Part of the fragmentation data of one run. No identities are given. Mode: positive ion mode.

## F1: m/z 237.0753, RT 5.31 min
55.935 2 / 148.052 2 / 163.038 2 / 176.046 16 / 178.062 8 / 181.086 3 / 183.911 2 / 191.033 12 / 193.049 13 / 194.056 2 / 204.041 12 / 207.028 13 / 209.080 3 / 213.922 3 / 221.044 3 / 222.051 28 / 223.055 3 / 237.075 100

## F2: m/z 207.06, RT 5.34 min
95.085 4 / 107.085 4 / 115.964 100 / 116.972 5 / 121.065 2 / 123.080 4 / 133.974 21 / 136.051 8 / 147.116 5 / 148.051 9 / 151.075 59 / 163.039 8 / 179.070 49 / 180.073 2 / 184.001 4 / 184.969 6 / 191.034 9 / 192.041 22

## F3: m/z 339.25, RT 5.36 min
55.020 3 / 69.070 5 / 93.070 5 / 184.903 3 / 317.132 5 / 339.249 100

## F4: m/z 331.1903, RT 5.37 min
69.070 10 / 111.080 13 / 147.080 17 / 173.060 10 / 175.076 14 / 175.111 61 / 186.103 12 / 187.111 14 / 189.091 14 / 201.091 10 / 203.106 69 / 215.106 100 / 217.122 12 / 229.122 11 / 239.143 26 / 253.158 28 / 257.117 41 / 331.188 10

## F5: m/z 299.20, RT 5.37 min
57.071 10 / 81.070 10 / 95.086 11 / 123.117 14 / 133.101 12 / 147.080 24 / 159.080 10 / 173.096 100 / 185.096 11 / 187.112 29 / 199.112 12 / 201.127 19 / 211.111 30 / 213.127 23 / 225.127 14 / 243.174 16 / 281.189 9 / 299.200 20

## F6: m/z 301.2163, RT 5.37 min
69.070 37 / 95.086 56 / 107.086 64 / 109.101 65 / 119.086 67 / 121.101 55 / 123.117 37 / 133.101 51 / 135.117 57 / 145.101 56 / 149.096 37 / 159.117 38 / 163.111 39 / 177.127 43 / 255.211 33 / 273.221 39 / 283.205 50 / 301.216 100

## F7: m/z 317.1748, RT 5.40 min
55.055 18 / 83.086 13 / 97.101 19 / 147.080 100 / 159.080 16 / 161.059 34 / 173.060 90 / 173.096 15 / 175.075 93 / 187.075 57 / 189.091 18 / 197.096 13 / 201.091 20 / 215.107 17 / 230.130 20 / 243.101 15 / 285.148 17 / 317.174 78

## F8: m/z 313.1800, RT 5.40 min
147.080 100 / 159.080 18 / 161.096 85 / 173.096 20 / 185.096 45 / 187.111 21 / 197.096 22 / 199.112 28 / 211.111 37 / 213.091 44 / 213.126 28 / 223.112 79 / 225.127 61 / 227.107 42 / 267.174 25 / 277.157 19 / 295.168 29 / 313.179 30

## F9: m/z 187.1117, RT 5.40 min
79.055 4 / 117.070 2 / 121.065 2 / 131.085 13 / 141.070 4 / 144.057 2 / 144.093 2 / 145.065 8 / 145.101 3 / 146.073 3 / 158.073 24 / 159.080 48 / 159.117 15 / 160.084 3 / 169.101 6 / 172.088 32 / 173.091 2 / 187.112 100

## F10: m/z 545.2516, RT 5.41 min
177.054 7 / 218.055 24 / 233.078 100 / 335.162 62 / 336.164 7 / 515.205 10 / 530.225 2 / 545.251 68

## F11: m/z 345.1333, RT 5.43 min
103.055 51 / 105.070 29 / 107.049 35 / 131.049 55 / 133.065 34 / 135.081 55 / 137.060 42 / 148.052 54 / 161.060 42 / 163.075 100 / 165.055 57 / 167.070 60 / 176.047 84 / 178.062 62 / 181.086 25 / 193.085 24 / 225.091 25 / 253.086 25

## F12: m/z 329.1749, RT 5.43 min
199.112 94 / 200.119 23 / 211.112 29 / 213.091 22 / 223.111 19 / 224.119 70 / 227.106 26 / 239.106 21 / 240.114 30 / 241.122 70 / 241.159 17 / 265.158 57 / 269.153 41 / 275.143 18 / 283.169 100 / 293.153 69 / 311.164 53 / 329.174 95

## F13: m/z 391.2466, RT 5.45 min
57.071 7 / 65.061 2 / 65.064 4 / 71.086 9 / 149.024 58 / 150.027 2 / 167.034 1 / 391.246 100

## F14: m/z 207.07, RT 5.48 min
63.935 12 / 115.964 100 / 123.080 3 / 133.974 23 / 136.052 5 / 142.975 3 / 148.052 6 / 151.075 41 / 163.038 3 / 163.075 3 / 165.990 3 / 179.070 30 / 184.001 4 / 184.969 5 / 191.034 7 / 192.041 17

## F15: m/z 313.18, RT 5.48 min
147.080 42 / 161.096 32 / 185.096 39 / 189.091 24 / 197.096 32 / 199.112 44 / 201.091 28 / 211.111 51 / 213.091 27 / 213.127 57 / 218.867 24 / 223.112 41 / 225.127 74 / 227.106 65 / 241.158 29 / 267.174 31 / 295.168 27 / 313.179 100

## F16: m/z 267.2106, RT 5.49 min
81.070 12 / 95.086 12 / 109.101 12 / 119.086 12 / 123.117 24 / 131.085 100 / 145.101 21 / 157.101 19 / 159.117 16 / 169.101 20 / 171.117 28 / 173.132 11 / 183.117 37 / 185.132 13 / 197.132 37 / 211.148 29 / 225.164 16 / 267.210 64

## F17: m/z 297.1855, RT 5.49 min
69.034 19 / 95.086 10 / 111.081 34 / 147.081 19 / 173.096 15 / 185.096 22 / 187.112 19 / 199.112 10 / 211.112 100 / 212.115 9 / 225.128 26 / 227.107 9 / 237.128 23 / 253.159 9 / 254.131 16 / 255.138 16 / 279.174 16 / 297.185 15

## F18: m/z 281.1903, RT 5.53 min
55.055 10 / 83.086 11 / 95.086 34 / 109.102 38 / 147.080 18 / 171.080 10 / 173.096 47 / 185.096 21 / 187.112 36 / 197.096 32 / 199.112 21 / 211.112 100 / 212.117 10 / 225.127 62 / 239.143 32 / 252.151 21 / 253.158 12 / 281.190 70

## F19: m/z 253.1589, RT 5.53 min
167.085 6 / 169.101 17 / 185.096 41 / 193.101 22 / 195.081 16 / 197.096 100 / 198.100 8 / 209.097 10 / 209.133 28 / 210.104 11 / 211.112 60 / 211.146 11 / 220.125 11 / 224.120 6 / 225.127 6 / 235.148 85 / 236.151 8 / 253.159 25

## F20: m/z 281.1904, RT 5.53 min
55.055 10 / 83.086 11 / 95.086 35 / 109.101 41 / 147.080 19 / 173.096 48 / 185.096 21 / 187.112 37 / 197.096 31 / 199.112 24 / 211.112 100 / 212.116 27 / 225.127 66 / 226.131 21 / 239.143 33 / 252.151 21 / 253.157 13 / 281.190 62

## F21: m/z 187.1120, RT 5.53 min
79.055 4 / 121.065 2 / 131.086 12 / 141.070 4 / 144.057 2 / 144.094 3 / 145.065 7 / 145.101 3 / 146.073 3 / 154.078 2 / 158.073 23 / 159.081 44 / 159.117 15 / 160.084 2 / 169.101 7 / 172.088 32 / 173.092 2 / 187.112 100

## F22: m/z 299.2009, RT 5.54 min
83.086 9 / 99.081 9 / 147.081 11 / 173.096 50 / 185.096 15 / 187.112 46 / 197.096 14 / 198.103 10 / 199.112 35 / 201.128 19 / 211.112 58 / 213.128 100 / 214.131 8 / 215.143 14 / 225.128 23 / 239.143 12 / 281.190 23 / 299.200 10

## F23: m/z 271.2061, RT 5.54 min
57.071 7 / 69.071 3 / 145.065 3 / 145.101 4 / 147.081 11 / 158.073 4 / 159.080 9 / 161.096 6 / 173.096 100 / 174.100 7 / 185.096 4 / 187.112 42 / 200.120 4 / 201.128 45 / 202.131 3 / 211.112 3 / 215.143 25 / 271.206 33

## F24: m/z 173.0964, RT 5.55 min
91.054 1 / 105.070 3 / 117.070 4 / 129.070 2 / 130.078 3 / 131.086 3 / 131.930 1 / 143.086 1 / 145.065 12 / 145.101 25 / 146.104 2 / 153.070 1 / 155.085 14 / 156.089 1 / 157.065 1 / 158.073 40 / 159.076 2 / 173.096 100

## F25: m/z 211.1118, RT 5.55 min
56.965 1 / 155.085 2 / 167.085 3 / 168.094 4 / 169.101 5 / 178.078 2 / 181.065 8 / 181.100 1 / 182.069 1 / 183.081 1 / 183.117 5 / 187.088 3 / 193.101 8 / 194.104 1 / 195.080 3 / 196.088 24 / 197.092 2 / 211.112 100

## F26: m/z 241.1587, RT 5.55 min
81.070 9 / 93.070 5 / 95.086 6 / 147.080 34 / 159.080 6 / 161.096 18 / 171.080 12 / 173.096 13 / 185.096 44 / 186.103 7 / 197.097 4 / 198.102 7 / 199.112 40 / 200.117 6 / 212.119 8 / 213.127 19 / 226.135 7 / 241.159 100

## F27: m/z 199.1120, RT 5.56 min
121.065 4 / 129.070 3 / 143.086 11 / 155.085 3 / 156.094 9 / 157.101 3 / 158.073 20 / 159.080 3 / 166.078 5 / 169.065 6 / 171.080 39 / 171.117 9 / 172.083 2 / 181.101 7 / 183.080 7 / 184.088 81 / 185.092 7 / 199.112 100

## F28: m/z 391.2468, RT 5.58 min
57.071 6 / 71.086 7 / 149.024 46 / 391.246 100

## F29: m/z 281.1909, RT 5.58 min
83.086 9 / 95.086 37 / 109.102 35 / 147.081 19 / 161.097 10 / 173.097 44 / 185.097 19 / 187.112 36 / 197.097 33 / 199.112 21 / 211.112 100 / 225.128 67 / 237.129 9 / 239.144 28 / 252.152 19 / 253.160 12 / 266.167 10 / 281.191 68

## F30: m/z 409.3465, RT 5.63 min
81.070 44 / 95.086 100 / 105.070 31 / 107.086 62 / 109.101 53 / 119.086 36 / 121.101 53 / 135.117 37 / 147.117 43 / 149.132 59 / 159.117 30 / 161.132 31 / 163.148 35 / 175.148 33 / 177.163 30 / 187.148 53 / 189.164 38 / 203.179 30

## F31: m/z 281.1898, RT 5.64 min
55.055 13 / 67.055 15 / 81.070 18 / 83.086 15 / 95.086 44 / 109.101 44 / 147.081 16 / 173.096 46 / 185.096 22 / 187.112 32 / 197.096 29 / 199.112 21 / 211.112 100 / 225.127 67 / 239.143 35 / 252.150 22 / 253.158 14 / 281.190 75

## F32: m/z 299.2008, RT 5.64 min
109.102 21 / 121.101 22 / 131.086 22 / 145.101 55 / 147.080 30 / 149.096 27 / 159.117 29 / 173.096 62 / 185.096 27 / 187.112 75 / 199.112 63 / 201.127 30 / 211.112 55 / 213.127 100 / 214.131 29 / 225.127 25 / 281.190 28 / 299.200 26

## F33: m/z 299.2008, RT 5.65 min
95.086 19 / 121.101 18 / 131.086 23 / 145.101 66 / 147.080 27 / 149.096 24 / 159.117 29 / 173.096 60 / 185.096 24 / 187.112 82 / 197.096 20 / 199.111 36 / 201.128 28 / 211.112 65 / 213.127 100 / 225.128 21 / 281.190 28 / 299.200 35

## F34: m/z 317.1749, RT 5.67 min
55.055 16 / 83.086 12 / 97.101 16 / 147.080 100 / 159.080 17 / 161.059 30 / 173.060 85 / 173.096 12 / 175.075 89 / 187.075 53 / 189.091 21 / 201.091 22 / 215.107 18 / 230.130 20 / 243.102 16 / 243.137 14 / 285.148 13 / 317.174 78

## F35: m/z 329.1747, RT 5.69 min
199.112 100 / 200.119 25 / 211.111 22 / 213.091 14 / 223.111 16 / 224.119 71 / 225.126 14 / 227.106 23 / 239.106 15 / 240.114 25 / 241.122 77 / 241.159 21 / 265.158 54 / 269.153 46 / 283.169 100 / 293.153 70 / 311.164 55 / 329.174 92

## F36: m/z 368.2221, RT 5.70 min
69.070 4 / 113.060 8 / 126.055 8 / 187.112 4 / 197.096 6 / 198.104 4 / 199.112 9 / 211.112 13 / 213.127 37 / 225.128 4 / 225.163 9 / 241.122 10 / 253.158 100 / 254.161 8 / 267.174 12 / 277.159 6 / 294.185 7 / 295.166 5

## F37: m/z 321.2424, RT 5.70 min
55.055 62 / 67.055 46 / 79.055 47 / 81.070 32 / 83.086 35 / 93.070 48 / 95.049 35 / 97.102 58 / 105.070 38 / 107.049 49 / 107.086 80 / 109.101 40 / 119.086 41 / 125.096 63 / 133.101 30 / 147.116 36 / 149.096 100 / 275.200 35

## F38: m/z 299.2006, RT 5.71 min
83.086 15 / 123.081 12 / 147.080 47 / 159.080 21 / 161.096 12 / 173.096 59 / 185.096 17 / 187.112 42 / 197.096 28 / 199.112 34 / 201.127 23 / 211.112 65 / 213.127 100 / 215.143 12 / 225.127 24 / 239.143 26 / 281.189 28 / 299.200 41

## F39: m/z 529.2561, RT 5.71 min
147.080 1 / 202.060 9 / 217.083 48 / 218.087 4 / 335.161 35 / 336.165 4 / 471.213 1 / 486.238 3 / 487.233 1 / 499.209 11 / 500.211 1 / 514.233 4 / 529.256 100

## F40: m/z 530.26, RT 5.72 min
95.086 2 / 109.101 2 / 202.060 13 / 217.083 79 / 218.087 20 / 233.079 10 / 321.183 3 / 335.122 2 / 335.161 53 / 336.165 23 / 441.750 2 / 470.970 2 / 486.233 2 / 499.212 16 / 500.210 10 / 514.232 7 / 515.229 2 / 530.260 100

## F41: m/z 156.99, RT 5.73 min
74.938 30 / 92.948 10 / 97.008 4 / 106.992 10 / 115.964 100 / 125.003 12 / 133.975 20

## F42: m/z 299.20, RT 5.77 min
83.086 15 / 95.086 16 / 133.101 60 / 147.080 20 / 159.080 14 / 173.096 47 / 185.096 19 / 185.133 17 / 187.112 41 / 197.096 19 / 199.111 29 / 201.128 18 / 211.112 51 / 213.127 100 / 225.127 29 / 239.143 20 / 281.190 23 / 299.200 45

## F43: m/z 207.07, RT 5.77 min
115.964 100 / 116.972 4 / 119.086 2 / 133.975 23 / 136.052 4 / 142.975 3 / 148.051 5 / 151.075 26 / 163.039 2 / 163.075 2 / 179.070 19 / 184.001 3 / 184.969 3 / 189.164 2 / 191.033 4 / 192.041 12

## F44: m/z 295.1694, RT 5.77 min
55.019 7 / 55.055 5 / 67.055 7 / 81.070 7 / 83.086 7 / 93.070 5 / 95.086 6 / 111.081 14 / 195.117 12 / 223.112 100 / 224.115 9 / 234.104 8 / 235.112 30 / 237.091 6 / 252.114 11 / 253.122 9 / 277.159 22 / 295.169 17

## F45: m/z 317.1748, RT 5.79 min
55.055 20 / 83.086 12 / 97.102 18 / 147.080 100 / 159.081 18 / 161.059 36 / 173.060 85 / 175.075 87 / 187.075 56 / 189.091 17 / 201.091 25 / 215.107 18 / 230.130 19 / 243.102 12 / 243.138 13 / 257.153 11 / 285.147 13 / 317.175 83

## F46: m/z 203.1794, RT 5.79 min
67.055 8 / 69.070 14 / 81.070 31 / 91.054 13 / 93.070 10 / 95.086 52 / 105.070 75 / 107.086 28 / 109.101 49 / 119.086 41 / 121.101 22 / 123.117 10 / 133.101 56 / 147.117 100 / 148.120 7 / 161.132 35 / 175.148 21 / 203.179 96

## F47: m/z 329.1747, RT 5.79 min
99.081 5 / 163.075 5 / 185.096 5 / 187.112 29 / 199.111 7 / 211.112 14 / 215.106 31 / 224.120 7 / 227.106 7 / 229.122 100 / 230.126 5 / 241.121 6 / 265.158 6 / 269.154 7 / 283.169 11 / 293.153 10 / 311.163 5 / 329.174 22

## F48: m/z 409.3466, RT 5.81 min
81.070 30 / 95.086 74 / 107.086 45 / 109.101 40 / 119.086 22 / 121.101 51 / 133.101 27 / 135.117 26 / 147.117 25 / 149.132 58 / 161.132 21 / 163.148 35 / 175.148 38 / 177.164 76 / 187.148 29 / 189.164 28 / 203.179 100 / 205.158 53

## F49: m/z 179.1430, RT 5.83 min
55.055 20 / 67.055 82 / 69.070 18 / 79.055 57 / 81.034 17 / 81.070 100 / 83.050 36 / 83.086 21 / 91.055 39 / 93.070 47 / 95.086 86 / 97.065 39 / 105.070 26 / 109.101 15 / 119.086 41 / 133.101 28 / 161.132 32 / 179.143 77

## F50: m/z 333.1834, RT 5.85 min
56.965 86 / 95.086 78 / 203.071 63 / 263.041 58 / 275.110 100 / 277.122 59 / 315.163 66

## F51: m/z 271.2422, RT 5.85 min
81.070 21 / 95.086 41 / 107.086 23 / 109.101 34 / 119.086 27 / 121.101 27 / 123.117 19 / 133.101 19 / 145.101 20 / 147.117 23 / 159.117 26 / 161.132 34 / 173.133 22 / 175.148 31 / 187.148 20 / 201.164 38 / 215.179 35 / 271.242 100

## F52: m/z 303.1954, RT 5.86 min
55.055 29 / 69.070 51 / 97.065 18 / 115.075 35 / 135.117 34 / 147.080 26 / 159.080 35 / 161.096 63 / 173.096 100 / 175.112 56 / 185.096 23 / 187.112 62 / 201.091 36 / 201.127 22 / 215.106 33 / 229.122 43 / 229.157 20 / 273.148 22

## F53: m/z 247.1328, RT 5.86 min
159.080 8 / 171.080 27 / 173.096 100 / 174.099 8 / 187.112 22 / 197.096 6 / 215.106 15

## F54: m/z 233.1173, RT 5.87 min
145.101 5 / 155.085 2 / 158.072 4 / 159.080 42 / 160.083 3 / 173.096 100 / 174.099 9 / 187.112 3 / 201.091 39 / 202.094 3

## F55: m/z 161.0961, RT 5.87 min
67.055 1 / 69.070 1 / 78.931 1 / 79.055 1 / 81.070 1 / 91.055 2 / 93.070 1 / 105.070 10 / 119.086 6 / 119.957 4 / 121.065 2 / 128.062 1 / 133.065 2 / 133.101 11 / 137.967 1 / 143.086 1 / 146.072 5 / 161.096 100

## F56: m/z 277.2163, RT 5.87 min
55.055 16 / 67.055 26 / 69.070 20 / 71.086 22 / 79.055 45 / 81.070 48 / 83.086 15 / 93.070 100 / 95.086 31 / 105.070 15 / 107.086 61 / 109.101 14 / 119.086 15 / 121.101 41 / 133.101 16 / 135.117 50 / 149.132 25 / 277.215 16

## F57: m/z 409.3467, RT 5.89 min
81.070 25 / 95.086 79 / 107.086 100 / 109.101 46 / 119.086 19 / 121.101 46 / 133.101 23 / 135.117 25 / 147.117 20 / 149.132 29 / 161.132 17 / 163.148 18 / 175.148 35 / 177.164 76 / 187.148 27 / 189.164 20 / 203.179 27 / 205.159 80

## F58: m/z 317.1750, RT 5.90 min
55.055 18 / 97.101 23 / 147.080 100 / 159.080 19 / 161.060 33 / 173.060 88 / 173.096 14 / 175.075 93 / 187.075 66 / 189.091 18 / 201.091 27 / 215.106 19 / 230.130 20 / 243.101 18 / 243.138 14 / 275.128 14 / 285.149 18 / 317.175 79

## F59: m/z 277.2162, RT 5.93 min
55.055 27 / 67.055 75 / 69.070 61 / 79.055 66 / 81.034 63 / 81.070 77 / 91.055 28 / 93.070 100 / 95.049 53 / 95.086 42 / 105.070 33 / 107.086 64 / 109.101 33 / 119.086 27 / 121.101 33 / 133.101 34 / 151.112 35 / 277.216 47

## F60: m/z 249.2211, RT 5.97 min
55.055 50 / 67.055 85 / 69.070 92 / 79.055 39 / 81.034 94 / 81.070 100 / 83.050 38 / 93.070 41 / 95.049 82 / 95.086 57 / 105.070 31 / 107.086 36 / 109.101 33 / 121.101 27 / 133.101 33 / 151.112 75 / 165.127 26 / 249.221 50

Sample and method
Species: Euphorbiaceae
Acquired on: Q-Exactive Plus
Preparation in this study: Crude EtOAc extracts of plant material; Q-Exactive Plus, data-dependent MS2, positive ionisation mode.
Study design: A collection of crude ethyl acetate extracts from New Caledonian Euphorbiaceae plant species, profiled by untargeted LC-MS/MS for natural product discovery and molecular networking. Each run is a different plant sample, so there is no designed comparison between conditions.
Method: Q-Exactive Plus, ddMS2, positive mode
Extract: ethyl acetate
Material: plant crude extract
Setting: New Caledonia
Study: New Caledonian Euphorbiaceae part1
